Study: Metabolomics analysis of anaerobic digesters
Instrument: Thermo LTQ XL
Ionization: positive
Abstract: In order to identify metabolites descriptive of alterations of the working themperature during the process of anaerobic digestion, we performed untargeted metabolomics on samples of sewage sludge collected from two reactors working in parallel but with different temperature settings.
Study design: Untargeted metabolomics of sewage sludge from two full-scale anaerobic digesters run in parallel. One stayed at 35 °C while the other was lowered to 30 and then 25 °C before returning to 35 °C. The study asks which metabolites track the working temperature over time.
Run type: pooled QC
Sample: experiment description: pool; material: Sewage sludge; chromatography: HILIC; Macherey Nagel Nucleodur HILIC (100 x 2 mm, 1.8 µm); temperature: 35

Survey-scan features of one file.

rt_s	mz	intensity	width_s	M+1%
714	186.992	1.2e4	11	-
715	270.002	1.2e4	9	-
717	76.075	2.3e4	15	-
718	325.073	1.4e5	20	-
718	105.995	3.8e4	17	-
718	269.106	1.3e4	4	-
718	165.109	6.6e4	19	-
718	62.981	1.3e4	15	-
718	288.121	1.1e4	11	-
719	286.106	6.8e4	11	-
719	458.638	4.0e4	12	-
719	286.127	2.0e4	11	-
719	368.051	1.8e4	53	-
719	162.951	1.4e4	20	-
719	106.996	1.2e4	7	-
720	136.940	1.8e5	52	-
720	122.964	5.1e4	48	-
720	146.094	2.3e4	19	-
720	452.634	2.2e4	7	-
720	204.967	1.8e4	26	-
720	595.210	1.7e4	10	-
721	193.142	1.0e4	11	-
722	308.088	6.4e4	5	-
722	286.108	6.1e4	7	-
722	82.026	2.6e4	18	-
722	90.091	1.5e4	8	-
723	286.120	8.0e4	26	-
723	308.078	2.2e4	9	-
724	99.091	3.2e4	14	-
724	324.079	2.3e4	12	-
724	594.701	2.1e4	33	-
724	327.069	1.9e4	11	-
724	75.099	1.5e4	26	-
724	265.111	1.4e4	17	-
725	266.157	1.7e4	36	-
725	118.086	8.6e3	8	-
726	386.073	4.0e4	49	-
726	80.948	3.0e4	18	-
726	459.137	3.0e4	21	85
726	96.921	2.5e4	25	-
726	82.945	1.5e4	19	-
726	553.209	1.2e4	9	-
727	450.649	1.7e5	48	-
727	325.073	1.5e5	15	-
727	451.646	4.6e4	24	-
727	81.988	4.5e4	22	-
727	308.113	1.9e4	30	-
727	255.939	1.6e4	8	-
727	308.078	1.4e4	9	-
727	736.257	1.4e4	6	-
727	243.287	1.1e4	7	-
727	348.048	8.7e3	8	-
728	601.189	4.9e4	28	-
728	593.703	4.8e4	17	-
728	471.354	2.3e4	9	-
728	596.200	2.1e4	26	-
728	286.044	1.2e4	11	-
729	308.089	4.7e4	30	-
729	253.939	1.4e4	7	-
729	391.284	1.2e4	4	-
730	122.964	2.1e4	8	-
730	308.173	9.4e3	6	-
731	326.068	9.6e4	8	-
731	601.690	2.8e4	36	-
731	105.995	2.8e4	19	-
731	324.062	2.7e4	11	-
731	452.149	2.0e4	33	-
732	165.109	9.5e4	5	12
732	366.054	3.4e4	20	-
732	146.093	1.6e4	16	-
732	735.756	1.3e4	10	-
732	193.142	1.2e4	26	-
732	168.123	1.1e4	11	-
733	286.131	2.0e4	10	-
735	346.162	2.3e4	36	-
736	286.121	6.7e4	69	-
736	458.635	5.2e4	47	-
736	96.921	2.8e4	43	-
736	286.126	2.7e4	31	-
736	451.653	1.8e4	8	-
736	286.044	1.4e4	25	-
736	286.183	1.3e4	23	-
736	66.150	1.3e4	72	-
736	194.739	1.1e4	53	-
737	288.120	2.2e4	4	-
737	359.266	9.2e3	11	-
738	269.097	1.2e4	13	-
738	328.065	9.2e3	7	-
739	594.205	9.1e4	15	-
739	697.522	3.7e4	10	33
739	286.128	2.8e4	19	-
739	735.757	1.6e4	8	-
740	64.017	3.4e4	4	-
740	165.109	1.4e5	10	-
740	178.125	6.8e4	65	-
740	308.104	5.4e4	29	-
740	81.988	4.8e4	24	-
740	289.113	2.8e4	37	-
740	308.078	2.6e4	6	-
740	308.112	2.2e4	30	-
